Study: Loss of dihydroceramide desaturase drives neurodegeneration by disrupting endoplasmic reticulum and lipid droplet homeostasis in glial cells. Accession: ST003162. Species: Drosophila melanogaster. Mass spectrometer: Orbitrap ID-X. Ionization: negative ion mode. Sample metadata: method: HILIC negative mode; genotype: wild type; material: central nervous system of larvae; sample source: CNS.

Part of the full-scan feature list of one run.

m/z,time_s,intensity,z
115.051,635,1.9e3,-
334.812,637,5.2e3,-
144.975,637,5.1e3,-
116.927,637,4.8e3,-
181.052,637,3.5e3,-
129.056,637,3.2e3,-
171.103,637,3.1e3,-
107.050,637,2.9e3,-
147.030,637,2.2e3,-
154.947,637,1.8e3,-
548.869,639,6.6e3,-
93.019,639,5.1e3,-
176.961,639,4.3e3,-
164.072,639,3.7e3,-
86.025,639,2.9e3,-
123.056,639,2.7e3,-
157.949,639,2.5e3,-
94.992,639,2.1e3,-
126.903,641,8.1e3,-
125.900,641,5.5e3,-
103.040,641,5.2e3,-
145.098,641,3.6e3,-
108.020,641,3.2e3,-
146.025,641,1.8e3,-
159.031,643,4.8e3,-
173.495,643,4.6e3,-
76.970,643,3.9e3,-
142.041,643,3.4e3,-
154.026,643,3.2e3,-
110.025,643,2.5e3,-
123.946,643,1.9e3,-
74.025,645,2.3e4,-
138.031,645,4.3e3,-
136.052,645,3.6e3,-
120.057,645,3.2e3,-
158.036,645,2.8e3,-
105.046,645,2.7e3,-
94.030,645,2.6e3,-
138.935,645,2.4e3,-
157.087,645,1.9e3,-
145.050,645,1.8e3,-
130.087,647,2.3e4,-
98.025,647,2.1e4,-
134.047,647,1.1e4,-
114.936,647,6.6e3,-
95.980,647,6.3e3,-
78.959,647,6.2e3,-
142.051,647,5.8e3,-
133.041,647,4.6e3,-
124.040,647,3.8e3,-
216.934,647,3.2e3,-
115.040,647,3.2e3,-
98.967,647,2.8e3,-
129.039,647,2.2e3,-
156.057,647,2.1e3,-
122.024,647,2.0e3,-
158.047,647,2.0e3,-
374.879,647,1.9e3,-
166.957,647,1.9e3,-
416.867,647,1.8e3,-
91.030,649,2.3e4,-
171.068,649,4.3e3,-
137.035,649,3.9e3,-
127.051,649,3.3e3,-
116.934,649,2.7e3,-
94.993,649,2.5e3,-
196.866,649,2.1e3,-
155.036,649,1.8e3,-
76.970,651,3.4e3,-
85.029,651,3.0e3,-
100.040,651,2.8e3,-
155.046,651,2.7e3,-
132.056,651,2.3e3,-
99.045,651,2.0e3,-
112.984,653,6.1e3,-
174.107,653,4.5e3,-
74.994,653,3.8e3,-
107.050,653,2.3e3,-
165.030,653,1.9e3,-
173.102,655,1.7e4,-
118.041,655,3.7e3,-
125.900,656,6.2e3,-
178.060,656,6.0e3,-
125.036,656,3.6e3,-
154.942,656,3.2e3,-
111.056,656,3.2e3,-
110.025,656,2.7e3,-
105.046,656,2.7e3,-
123.056,656,2.6e3,-
144.057,656,2.6e3,-
108.020,656,2.6e3,-
700.999,656,2.5e3,-
93.035,656,2.5e3,-
326.846,656,2.3e3,-
371.038,656,1.9e3,-
131.081,658,1.1e4,1
525.033,658,5.3e3,-
102.056,658,4.8e3,-
371.050,658,4.7e3,-
156.078,658,4.7e3,-
162.031,658,3.6e3,-
547.016,658,3.5e3,-
195.086,658,3.4e3,-
120.057,658,2.8e3,-
107.050,658,2.4e3,-
151.051,658,2.1e3,-
523.182,658,2.1e3,-
108.045,658,2.0e3,-
174.101,658,2.0e3,-
157.087,658,2.0e3,-
393.032,658,2.0e3,-
146.025,658,2.0e3,-
74.025,660,2.4e4,-
116.934,660,3.9e3,-
106.041,660,3.7e3,-
148.052,660,3.4e3,-
94.030,660,2.9e3,-
132.057,660,2.8e3,-
129.030,660,2.4e3,-
525.035,662,3.9e3,-
164.072,662,3.6e3,-
116.035,664,1.3e4,-
107.934,664,4.8e3,-
138.031,664,4.7e3,-
86.025,664,2.9e3,-
115.040,664,2.8e3,-
94.990,664,2.7e3,-
115.051,664,2.3e3,-
184.052,664,2.0e3,-
156.056,664,2.0e3,-
113.024,664,1.9e3,-
116.928,666,2.5e4,-
91.030,666,2.1e4,-
93.000,666,7.4e3,-
78.958,666,6.1e3,-
116.927,666,4.3e3,-
129.056,666,3.0e3,-
87.045,666,2.9e3,-
117.929,666,2.8e3,-
200.953,666,2.3e3,-
185.082,666,1.9e3,-
98.025,668,2.3e4,-
68.014,668,1.4e4,-
135.945,668,3.4e3,-
118.041,668,3.2e3,-
110.025,668,3.2e3,-
153.030,668,2.7e3,-
113.036,670,2.0e4,-
83.024,670,6.2e3,-
138.031,670,4.1e3,-
181.052,670,3.6e3,-
86.974,670,3.3e3,-
127.051,670,3.1e3,-
171.103,670,2.7e3,-
138.935,670,2.6e3,-
115.051,670,2.3e3,-
127.897,670,1.8e3,-
134.047,672,1.1e4,-
191.020,672,6.7e3,-
144.975,672,5.4e3,-
125.900,672,5.3e3,-
157.123,672,4.8e3,-
111.056,672,3.3e3,-
148.051,672,3.1e3,-
123.056,672,2.8e3,-
142.041,672,2.8e3,-
94.992,672,2.5e3,-
122.025,672,2.3e3,-
158.082,672,2.1e3,-
117.046,672,2.0e3,-
171.139,672,1.9e3,-
135.056,672,1.8e3,-
255.229,674,9.2e3,-
126.903,674,8.3e3,-
88.004,674,5.3e3,-
74.994,674,4.1e3,-
117.019,674,3.6e3,-
171.068,674,3.5e3,-
115.040,674,3.1e3,-
212.913,674,1.9e3,-
81.046,674,1.9e3,-
118.041,676,3.5e3,-
129.056,676,3.4e3,-
103.015,676,2.4e3,-
108.045,676,2.3e3,-
82.041,676,2.0e3,-
132.020,678,6.3e3,-
194.906,678,5.8e3,-
130.041,678,4.7e3,-
129.019,678,3.0e3,-
116.934,678,2.9e3,-
122.036,678,2.7e3,-
107.050,678,2.6e3,-
160.025,678,2.5e3,-
90.970,678,2.2e3,-
160.015,678,2.0e3,-
526.886,680,7.0e3,-
121.029,680,6.5e3,-
103.040,680,6.1e3,-
109.041,680,5.2e3,-
